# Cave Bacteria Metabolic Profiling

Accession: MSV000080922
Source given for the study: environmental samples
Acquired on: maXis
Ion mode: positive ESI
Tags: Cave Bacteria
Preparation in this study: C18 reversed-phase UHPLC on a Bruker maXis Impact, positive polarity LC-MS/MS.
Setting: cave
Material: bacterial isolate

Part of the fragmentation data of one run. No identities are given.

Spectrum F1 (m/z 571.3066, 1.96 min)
LARGE, > 10 %: 187.1074 / 213.0869 / 215.1388 / 217.1332 / 230.1133 / 231.1170 / 243.1327 / 331.1597 / 428.2120
SMALL, ≤ 10 %: 110.0721 / 120.0804 / 129.1021 / 133.0608 / 195.1136 / 197.1290 / 198.1242 / 213.1223 / 214.0912 / 216.0986 / 216.1420 / 217.0820 / 225.1223 / 226.1181 / 234.1111 / 240.0975 / 244.1308 / 245.1272 / 258.1076 / 268.0932 / 286.1036 / 323.1693 / 329.1808 / 342.1988 / 359.1539 / 360.1407 / 571.3053

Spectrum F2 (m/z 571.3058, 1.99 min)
LARGE, > 10 %: 187.1064 / 213.0872 / 215.1388 / 217.1331 / 230.1132 / 231.1161 / 243.1326 / 331.1609 / 428.2121
SMALL, ≤ 10 %: 86.0961 / 110.0707 / 120.0803 / 133.0611 / 169.1325 / 185.0571 / 197.1280 / 201.1232 / 212.1040 / 216.1402 / 217.0806 / 226.1187 / 227.1097 / 232.1190 / 234.1080 / 244.1317 / 245.1296 / 258.1070 / 262.1016 / 268.0915 / 286.1025 / 314.1310 / 329.1790 / 342.2019 / 359.1561 / 360.1402 / 367.1618

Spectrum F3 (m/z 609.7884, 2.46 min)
LARGE, > 10 %: 215.1393 / 216.1418 / 217.1340 / 244.1656
SMALL, ≤ 10 %: 110.0717 / 129.1027 / 147.1131 / 167.0812 / 169.1333 / 181.0982 / 195.0767 / 196.0605 / 213.0867 / 226.1550 / 241.0812 / 244.1290 / 245.1281 / 245.1692 / 259.0742 / 277.0851 / 292.1292 / 338.1339 / 455.2126 / 488.2853 / 489.2878

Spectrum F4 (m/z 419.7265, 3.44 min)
LARGE, > 10 %: 127.0873 / 133.0611 / 155.0822 / 183.1492 / 213.0873 / 217.1341 / 230.1140 / 240.1703 / 245.1289 / 252.1346 / 337.2231 / 365.2172 / 399.2021
SMALL, ≤ 10 %: 120.0814 / 138.1275 / 156.0848 / 184.1523 / 188.1435 / 195.1132 / 211.1450 / 214.0899 / 218.1371 / 224.1401 / 231.1165 / 246.1310 / 253.1365 / 257.1288 / 268.1657 / 284.1377 / 285.1957 / 302.1506 / 338.2257 / 342.1810 / 349.1861 / 371.2076 / 400.2056

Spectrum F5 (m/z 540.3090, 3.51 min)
LARGE, > 10 %: 141.1034 / 155.1183 / 183.1126 / 183.1492 / 200.1399 / 211.1441 / 215.1395 / 216.1420 / 308.1966 / 326.2064 / 409.2440
SMALL, ≤ 10 %: 86.0973 / 116.0702 / 126.0554 / 126.0916 / 167.1179 / 169.1334 / 184.1528 / 187.1077 / 187.1435 / 195.1130 / 201.1429 / 212.1027 / 228.1341 / 229.1553 / 230.1142 / 294.1819 / 312.1924 / 316.1851 / 391.2341 / 425.2750 / 426.2715 / 440.2502 / 519.2897 / 523.2890 / 537.3011

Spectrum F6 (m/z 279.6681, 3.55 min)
LARGE, > 10 %: 103.0545 / 120.0813 / 121.0847 / 171.1494 / 180.1006 / 182.1180 / 199.1440 / 263.1365
SMALL, ≤ 10 %: 86.0982 / 92.0590 / 93.0686 / 98.0615 / 100.0782 / 104.0573 / 107.0476 / 116.0706 / 119.0396 / 119.0756 / 126.0570 / 135.1044 / 148.0813 / 149.0218 / 155.1207 / 164.0471 / 164.0714 / 166.0844 / 167.1170 / 169.0814 / 169.1348 / 172.1511 / 184.1225 / 195.1117 / 196.1461 / 197.1273 / 200.1436 / 264.1416

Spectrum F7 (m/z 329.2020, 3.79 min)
LARGE, > 10 %: 120.0812 / 169.1333 / 171.1495 / 172.1527 / 197.1288 / 199.1443 / 263.1394 / 280.2009
SMALL, ≤ 10 %: 98.0617 / 103.0547 / 116.0705 / 121.0833 / 126.0551 / 136.1154 / 153.1388 / 166.0867 / 167.1173 / 173.1540 / 181.1354 / 182.1169 / 195.1114 / 198.1278 / 200.1471 / 217.1334 / 225.1236 / 252.2076 / 264.1432 / 294.1804 / 296.1952 / 298.2114

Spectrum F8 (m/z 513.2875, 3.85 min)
LARGE, > 10 %: 120.0812 / 126.0549 / 167.1181 / 171.1492 / 195.1129 / 199.1435 / 209.0916 / 217.1336 / 245.1159 / 342.1806 / 343.1842 / 358.2109 / 427.2685 / 455.2643 / 456.2669 / 472.2893 / 486.2708
SMALL, ≤ 10 %: 84.0453 / 86.0966 / 98.0604 / 101.0716 / 121.0840 / 148.0601 / 181.0974 / 208.1079 / 214.1376 / 218.1358 / 227.1026 / 233.1651 / 246.1216 / 261.1594 / 330.2165 / 355.1599 / 375.2381 / 428.2718 / 473.2935

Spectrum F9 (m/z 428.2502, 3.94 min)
LARGE, > 10 %: 130.0653 / 155.0607 / 169.0759 / 169.1334 / 171.1131 / 181.0968 / 197.1284 / 199.1074 / 225.1381 / 263.1389 / 282.1591 / 296.1965 / 298.1762 / 299.1782 / 314.1499 / 369.2496 / 397.2436
SMALL, ≤ 10 %: 86.0970 / 131.0689 / 153.1035 / 157.0757 / 170.0793 / 171.1488 / 175.1087 / 198.1310 / 199.1427 / 226.1431 / 264.1423 / 268.1441 / 270.1791 / 280.1664 / 310.1551 / 315.1523 / 360.1913 / 395.2638 / 398.2449

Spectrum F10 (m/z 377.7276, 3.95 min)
LARGE, > 10 %: 169.1336 / 197.1287 / 263.1376 / 296.1960
SMALL, ≤ 10 %: 116.0707 / 120.0809 / 126.0552 / 130.0661 / 136.0787 / 156.0788 / 160.0793 / 167.1172 / 170.1361 / 171.1506 / 184.1390 / 187.0860 / 195.1114 / 198.1332 / 199.1411 / 200.0679 / 213.1057 / 229.1550 / 264.1400 / 268.1987 / 282.1951 / 290.1382 / 294.1815 / 295.1830 / 297.1992 / 300.1505 / 360.1902 / 365.2528 / 367.2678

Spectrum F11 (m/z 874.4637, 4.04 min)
LARGE, > 10 %: 134.0712 / 183.1491 / 211.1443 / 229.1544 / 234.1224 / 247.1546 / 275.1493 / 326.2063 / 374.2176 / 402.2134 / 408.1862 / 485.2850 / 521.2699 / 522.2712 / 549.2649 / 550.2681 / 600.3484 / 601.3500 / 759.4008 / 760.4037 / 874.4631
SMALL, ≤ 10 %: 116.0715 / 206.1285 / 261.1331 / 266.1501 / 327.2111 / 360.1914 / 379.2323 / 381.1763 / 409.1887 / 436.1819 / 439.2885 / 486.2896 / 551.2692 / 612.3487 / 727.4113

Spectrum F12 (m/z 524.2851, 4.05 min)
LARGE, > 10 %: 116.0699 / 130.0647 / 142.0652 / 155.0602 / 169.0762 / 169.1348 / 181.0976 / 197.0710 / 215.1387 / 225.1384 / 226.1443 / 229.1557 / 250.1533 / 266.1275 / 282.1595 / 283.1617 / 310.1542 / 311.1584 / 395.2278 / 396.2313 / 411.2017 / 412.2031 / 524.2827
SMALL, ≤ 10 %: 120.0821 / 136.0761 / 167.0799 / 170.0782 / 182.0969 / 216.1396 / 217.1326 / 255.1312 / 263.1406 / 267.1292 / 294.1214 / 326.2048 / 349.2225

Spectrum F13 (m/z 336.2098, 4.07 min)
LARGE, > 10 %: 98.0600 / 103.0538 / 120.0806 / 126.0548 / 167.1187 / 171.1486 / 182.1163 / 195.1125 / 199.1436 / 217.1331
SMALL, ≤ 10 %: 84.0824 / 86.0975 / 110.0690 / 121.0850 / 124.1128 / 130.0666 / 132.1019 / 134.0605 / 135.1042 / 158.0641 / 169.1323 / 172.1523 / 174.1302 / 180.0995 / 183.1135 / 196.1151 / 197.1264 / 200.1490 / 218.1325 / 245.1279 / 263.1378 / 279.1700 / 280.1734 / 294.1806 / 296.1964 / 314.1857

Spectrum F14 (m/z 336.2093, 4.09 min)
LARGE, > 10 %: 98.0607 / 103.0534 / 110.0732 / 120.0808 / 121.0838 / 167.1174 / 169.1313 / 171.1498 / 195.1115 / 199.1445 / 217.1324 / 245.1255 / 294.1790
SMALL, ≤ 10 %: 86.0955 / 106.0662 / 116.0705 / 126.0560 / 130.0637 / 132.0450 / 132.1021 / 135.1056 / 157.0768 / 165.1390 / 172.1555 / 180.1015 / 182.1160 / 183.1510 / 200.1461 / 203.0828 / 207.0927 / 218.1375 / 263.1372 / 268.1982 / 279.1716 / 296.1988 / 314.1807

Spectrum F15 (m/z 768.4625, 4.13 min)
LARGE, > 10 %: 211.1427 / 217.1329 / 229.1553 / 245.1282 / 263.1372 / 360.1906 / 361.1927 / 473.2739
SMALL, ≤ 10 %: 116.0710 / 120.0805 / 169.1338 / 183.1483 / 185.1643 / 195.1130 / 197.1292 / 213.1587 / 219.1484 / 244.1285 / 246.1324 / 247.1415 / 261.1246 / 264.1425 / 308.1944 / 310.2109 / 311.2152 / 312.2275 / 326.2047 / 357.2114 / 362.1949 / 381.2872 / 383.2229 / 407.2686 / 409.2823 / 459.2610 / 523.2516 / 768.4620

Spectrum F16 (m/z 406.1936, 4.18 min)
LARGE, > 10 %: 84.0831 / 110.0702 / 116.0723 / 120.0550 / 120.0802 / 127.0872 / 134.0724 / 138.0525 / 141.1030 / 158.0629 / 165.0660 / 170.0610 / 175.0392 / 177.0768 / 193.0600 / 197.0917 / 199.0888 / 199.1446 / 200.0881 / 210.0686 / 211.1235 / 213.1213 / 229.1555 / 233.1333 / 237.1272 / 245.0959 / 250.1304 / 266.1652 / 271.0190 / 307.1256 / 308.1268 / 314.2014 / 315.1263 / 342.1711 / 350.1901 / 406.1925

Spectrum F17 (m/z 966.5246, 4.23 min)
LARGE, > 10 %: 263.1379 / 360.1904 / 361.1943 / 409.2048 / 508.2748 / 607.3428
SMALL, ≤ 10 %: 116.0714 / 169.1335 / 197.1287 / 211.1418 / 215.1391 / 229.1522 / 244.1310 / 264.1417 / 326.2053 / 362.1969 / 381.2105 / 410.2101 / 459.2575 / 480.2780 / 509.2773 / 608.3489

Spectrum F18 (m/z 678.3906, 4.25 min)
LARGE, > 10 %: 116.0707 / 120.0793 / 155.0815 / 183.1494 / 184.1517 / 185.1073 / 211.1433 / 212.1175 / 213.1220 / 217.1335 / 223.0854 / 229.1544 / 230.1570 / 302.1481 / 325.1390 / 325.2007 / 326.2046 / 353.1960 / 354.1995 / 376.2214 / 421.2204 / 563.3317 / 678.3929
SMALL, ≤ 10 %: 127.0859 / 136.0745 / 240.1108 / 244.1284 / 245.1289 / 263.1378 / 274.1567 / 323.1693 / 327.2114 / 336.1716 / 353.1342 / 360.1905 / 449.2142

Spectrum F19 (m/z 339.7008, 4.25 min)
LARGE, > 10 %: 116.0710 / 185.1067 / 195.0916 / 212.1175 / 213.1205 / 223.0856 / 325.2003
SMALL, ≤ 10 %: 86.0972 / 107.0621 / 111.0739 / 120.0779 / 121.0627 / 130.0649 / 141.1018 / 143.0735 / 147.1124 / 157.0806 / 158.0603 / 165.1009 / 183.0903 / 186.1091 / 197.1079 / 214.1221 / 240.1116 / 258.0605 / 280.1801 / 281.1834 / 308.1725 / 325.1432 / 326.2024 / 336.1673

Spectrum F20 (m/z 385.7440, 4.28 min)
LARGE, > 10 %: 120.0808 / 126.0543 / 132.1021 / 169.1325 / 171.1492 / 195.1124 / 197.1288 / 199.1436 / 200.1464 / 217.1333 / 245.1280 / 279.1697 / 280.2006 / 296.1955 / 298.2113
SMALL, ≤ 10 %: 86.0969 / 98.0608 / 103.0542 / 116.0707 / 121.0833 / 136.1150 / 167.1187 / 172.1525 / 174.1274 / 181.1327 / 184.1386 / 218.1373 / 225.1222 / 263.1416 / 294.1816 / 297.1994 / 314.1837 / 324.1926 / 342.1806 / 360.1879 / 376.2222

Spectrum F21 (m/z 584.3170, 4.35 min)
LARGE, > 10 %: 116.0714 / 183.1489 / 211.1434 / 229.1541 / 231.1235 / 232.1276 / 259.1178 / 263.1365 / 326.2057 / 360.1906 / 558.0142
SMALL, ≤ 10 %: 86.0937 / 110.0703 / 136.0524 / 155.0810 / 169.0986 / 184.1496 / 195.1127 / 209.1291 / 212.1465 / 213.1161 / 215.1365 / 216.1223 / 217.1232 / 237.1237 / 244.1301 / 260.1193 / 325.1421 / 327.2104 / 356.1705 / 360.2570 / 361.1978 / 366.2074 / 440.2446 / 469.2505 / 551.2485

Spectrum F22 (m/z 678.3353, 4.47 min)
LARGE, > 10 %: 183.1490 / 211.1435 / 229.1536 / 258.0606 / 325.1395 / 326.1423 / 326.2072 / 353.1340
SMALL, ≤ 10 %: 116.0711 / 120.0797 / 127.0843 / 129.1019 / 155.0798 / 184.1511 / 209.1252 / 212.0993 / 212.1456 / 215.1389 / 230.1608 / 233.1303 / 240.0516 / 244.1290 / 259.0648 / 261.1199 / 263.1399 / 327.1457 / 327.2084 / 354.1378 / 355.1406 / 360.1894 / 376.1830 / 450.1854 / 535.2756 / 536.2758 / 563.2728 / 678.3311

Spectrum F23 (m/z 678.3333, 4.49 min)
LARGE, > 10 %: 116.0706 / 183.1489 / 211.1437 / 229.1537 / 258.0617 / 325.1397 / 326.1422 / 326.2068 / 353.1339 / 354.1376 / 450.1869
SMALL, ≤ 10 %: 184.1513 / 212.1470 / 230.1136 / 230.1575 / 240.0517 / 259.0613 / 327.1469 / 327.2088 / 451.1877 / 535.2748 / 563.2682 / 564.2710 / 678.3314

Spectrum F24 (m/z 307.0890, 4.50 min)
LARGE, > 10 %: 125.0056 / 181.0759 / 182.0851 / 183.0911 / 307.0892
SMALL, ≤ 10 %: 81.0373 / 93.0473 / 102.0562 / 106.0662 / 107.0559 / 111.0788 / 126.0079 / 136.0710 / 144.0783 / 146.0597 / 149.0180 / 154.0661 / 156.0777 / 158.1140 / 167.0672 / 184.0950 / 188.9227 / 191.1202 / 195.0649 / 213.0475 / 214.0543 / 216.1023 / 218.1203 / 222.0371 / 228.1017 / 235.1183 / 237.1631 / 241.1964 / 247.1974 / 267.0996 / 272.1736

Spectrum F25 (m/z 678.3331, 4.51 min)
LARGE, > 10 %: 116.0708 / 183.1493 / 211.1438 / 229.1553 / 258.0612 / 325.1401 / 326.1422 / 326.2065 / 353.1347
SMALL, ≤ 10 %: 129.1041 / 184.1525 / 212.1481 / 240.0498 / 327.1453 / 327.2097 / 354.1379 / 450.1881 / 451.1877 / 535.2766 / 563.2706

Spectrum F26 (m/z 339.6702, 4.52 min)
LARGE, > 10 %: 110.0702 / 116.0695 / 151.0896 / 167.0599 / 185.0701 / 186.0735 / 202.0587 / 212.0551 / 213.0644 / 231.1245 / 240.0511 / 258.0615 / 296.1015 / 325.1395
SMALL, ≤ 10 %: 95.0234 / 120.0797 / 124.0772 / 138.0514 / 146.0365 / 168.0628 / 175.0607 / 184.0518 / 189.0729 / 194.1199 / 195.0551 / 207.1457 / 212.0821 / 214.0760 / 229.0802 / 232.1253 / 241.0491 / 257.0811 / 259.0650 / 259.1149 / 307.1284 / 326.1420

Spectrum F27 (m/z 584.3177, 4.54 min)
LARGE, > 10 %: 116.0706 / 146.0353 / 164.0435 / 183.1495 / 211.1436 / 212.1472 / 229.1531 / 231.1235 / 232.1272 / 259.1182 / 260.1198 / 263.1379 / 326.2045 / 356.1697 / 360.1908 / 558.0145
SMALL, ≤ 10 %: 106.0505 / 110.0702 / 120.0834 / 129.1009 / 132.1014 / 175.0612 / 184.1514 / 198.1247 / 213.1180 / 230.1522 / 324.1333 / 357.1703 / 361.1931 / 394.1914 / 394.6886 / 430.1875 / 430.6847 / 475.9937 / 511.7106 / 512.2132

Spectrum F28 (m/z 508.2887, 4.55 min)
LARGE, > 10 %: 252.1492 / 253.1514 / 365.2320 / 411.2377 / 508.2894
SMALL, ≤ 10 %: 116.0700 / 197.0944 / 229.1528 / 236.1163 / 237.1249 / 266.1647 / 281.1501 / 366.2355 / 393.2270 / 394.2308 / 412.2408

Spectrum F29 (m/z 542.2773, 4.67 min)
LARGE, > 10 %: 116.0702 / 120.0565 / 120.0827 / 127.0865 / 129.1030 / 136.0754 / 155.0815 / 183.1488 / 184.1508 / 187.1071 / 188.1080 / 195.0757 / 213.0868 / 217.1330 / 218.1360 / 225.0848 / 229.1533 / 230.1540 / 240.1716 / 245.1281 / 252.1309 / 255.1104 / 261.1294 / 266.1294 / 284.1577 / 287.1340 / 311.1637 / 312.1541 / 337.1681 / 337.2215 / 365.2185 / 367.1615 / 408.1931 / 447.2202 / 466.2248 / 475.2171

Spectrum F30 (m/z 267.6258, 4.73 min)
LARGE, > 10 %: 81.0695 / 84.0841 / 93.0467 / 95.0831 / 109.0622 / 110.0710 / 111.0758 / 123.0453 / 129.0729 / 139.0822 / 140.0489 / 148.0444 / 156.0753 / 167.0609 / 168.0643 / 169.0804 / 177.0794 / 178.1347 / 179.1326 / 180.1076 / 181.0730 / 185.0705 / 186.0757 / 191.1202 / 194.0719 / 195.0556 / 195.0833 / 197.1075 / 204.1033 / 212.0823 / 213.0649 / 223.1554 / 234.1210 / 248.0669 / 251.1634 / 252.0967

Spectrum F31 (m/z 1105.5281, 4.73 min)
LARGE, > 10 %: 1105.5294
SMALL, ≤ 10 %: 84.0786 / 104.0498 / 120.0823 / 138.0631 / 145.0726 / 146.0606 / 166.0981 / 199.1151 / 215.1129 / 217.1321 / 229.1577 / 230.1647 / 245.1171 / 326.2071 / 344.1847 / 345.6588 / 358.2025 / 373.1638 / 428.2133 / 434.1328 / 486.1719 / 495.1787 / 546.2737 / 562.7966 / 627.3030 / 727.3433 / 780.2631 / 824.1707 / 869.7333 / 893.4941 / 939.7490 / 1064.8386 / 1067.0023 / 1084.5758 / 1085.5382

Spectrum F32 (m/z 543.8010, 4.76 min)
LARGE, > 10 %: 110.0723 / 116.0708 / 120.0560 / 129.1033 / 136.0745 / 155.0819 / 183.1492 / 184.1491 / 190.0911 / 211.1457 / 213.0850 / 217.1323 / 218.0920 / 229.1543 / 230.1582 / 233.1383 / 234.1405 / 245.1124 / 245.1257 / 252.0736 / 255.1117 / 261.1335 / 262.1373 / 263.1389 / 269.1125 / 278.0930 / 296.0995 / 312.1528 / 337.1656 / 353.2315 / 358.1872 / 365.1593 / 386.1790 / 392.1701 / 420.1696 / 533.2445

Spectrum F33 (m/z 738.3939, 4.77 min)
LARGE, > 10 %: 229.1530 / 252.1485 / 351.2173 / 360.1896 / 379.2118 / 381.1303 / 382.1332 / 738.3929
SMALL, ≤ 10 %: 84.0818 / 120.0793 / 129.1033 / 147.0657 / 183.1490 / 186.1260 / 211.1432 / 215.1383 / 216.1003 / 217.1207 / 230.1141 / 233.1264 / 233.1616 / 244.1302 / 253.1510 / 261.1273 / 263.1377 / 302.1179 / 326.2062 / 352.2183 / 358.2004 / 377.2177 / 381.1858 / 383.1321 / 431.2274 / 448.2679 / 627.3078 / 735.3944

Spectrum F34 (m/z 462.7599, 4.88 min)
LARGE, > 10 %: 110.0715 / 144.0650 / 155.0912 / 167.0896 / 179.0930 / 197.1013 / 207.0886 / 225.0965 / 255.0961 / 266.1255 / 266.2106 / 267.2096 / 271.1385 / 272.1235 / 307.1504 / 323.2307 / 325.1636 / 335.1469 / 353.1537 / 370.1824 / 391.1737
SMALL, ≤ 10 %: 101.0702 / 109.1016 / 150.0654 / 161.0959 / 193.1097 / 198.0980 / 221.1059 / 254.1094 / 256.2271 / 260.1140 / 278.1245 / 295.2350 / 354.1591 / 394.2650 / 426.2059

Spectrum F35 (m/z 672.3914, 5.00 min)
LARGE, > 10 %: 186.1466 / 229.1528 / 263.1388 / 264.1414 / 360.1905 / 361.1940
SMALL, ≤ 10 %: 110.0712 / 116.0714 / 119.0824 / 129.1011 / 130.0525 / 166.0885 / 167.1161 / 168.1460 / 169.1335 / 195.1107 / 197.1299 / 214.1448 / 227.1184 / 235.1165 / 244.1292 / 245.1274 / 255.1123 / 265.1464 / 271.2214 / 313.1705 / 313.2109 / 314.2144 / 340.1339 / 356.1332 / 362.1962 / 400.2218 / 408.0871 / 448.2440 / 503.7208 / 596.8427

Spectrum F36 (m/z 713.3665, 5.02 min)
LARGE, > 10 %: 159.0903 / 216.0690 / 263.1397 / 265.1354 / 283.1454 / 284.1498 / 285.1602 / 311.1419 / 360.1898 / 440.1789
SMALL, ≤ 10 %: 86.0950 / 129.1013 / 171.0769 / 197.0767 / 198.0560 / 198.1252 / 199.0664 / 205.1012 / 217.1379 / 227.0896 / 229.1444 / 243.1847 / 280.1394 / 286.1646 / 309.1190 / 310.1946 / 312.1419 / 313.1554 / 314.1649 / 326.1935 / 328.1978 / 361.1942 / 441.1892 / 556.2739 / 697.3707 / 698.3744

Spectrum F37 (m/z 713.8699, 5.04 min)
LARGE, > 10 %: 130.0637 / 263.1377 / 283.1475 / 284.1529 / 285.1607 / 286.1634 / 287.1617 / 311.1408 / 313.1564 / 360.1905 / 442.2010
SMALL, ≤ 10 %: 126.0924 / 129.1012 / 130.0484 / 156.0817 / 159.0886 / 172.0769 / 199.0863 / 215.1392 / 217.1227 / 226.1140 / 227.1105 / 229.1493 / 230.1120 / 230.1495 / 243.1803 / 253.1660 / 314.1587 / 328.1958 / 338.1838 / 358.1679 / 383.2471 / 439.6795 / 440.1806 / 470.2038 / 473.2643

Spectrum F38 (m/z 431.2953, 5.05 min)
LARGE, > 10 %: 120.0809 / 129.1037 / 431.2951
SMALL, ≤ 10 %: 83.0592 / 84.0829 / 113.0695 / 116.0704 / 121.0623 / 128.0024 / 139.0692 / 153.1005 / 170.0562 / 175.1563 / 192.1383 / 197.1187 / 207.1332 / 209.1181 / 211.1432 / 215.1012 / 219.1725 / 227.1420 / 235.1204 / 237.1118 / 238.1417 / 243.1668 / 249.0855 / 284.1339 / 297.1624 / 301.6839 / 310.1703 / 343.1946 / 369.1984 / 397.1891 / 398.1892 / 409.1320 / 416.1010

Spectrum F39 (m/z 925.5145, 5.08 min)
LARGE, > 10 %: 110.0714 / 229.1579 / 230.1153 / 242.1295 / 257.1234 / 258.1078 / 266.1268 / 275.1377 / 301.1398 / 355.2570 / 412.1920 / 472.7216 / 499.2223 / 610.2492 / 627.2839 / 650.3856 / 778.4418 / 779.4454 / 900.4353 / 907.4981 / 922.0143 / 925.5135
SMALL, ≤ 10 %: 166.0622 / 226.1112 / 245.1235 / 308.1467 / 337.2433 / 385.6646 / 473.7179 / 481.2109 / 482.1992 / 604.3829 / 628.2906 / 820.8643 / 885.4556 / 901.4244

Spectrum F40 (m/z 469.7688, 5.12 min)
LARGE, > 10 %: 110.0717 / 144.0655 / 155.0927 / 179.0931 / 197.1029 / 207.0877 / 225.0974 / 255.0968 / 266.1234 / 270.2414 / 271.1393 / 272.1223 / 280.2270 / 307.1497 / 325.1607 / 335.1446 / 337.2473 / 353.1553 / 370.1824
SMALL, ≤ 10 %: 84.0447 / 101.0711 / 111.0743 / 129.0661 / 150.0663 / 161.0917 / 167.0915 / 193.1083 / 208.0714 / 221.1034 / 254.1130 / 254.2106 / 281.2280 / 298.2362 / 309.2523 / 391.1709 / 426.2064
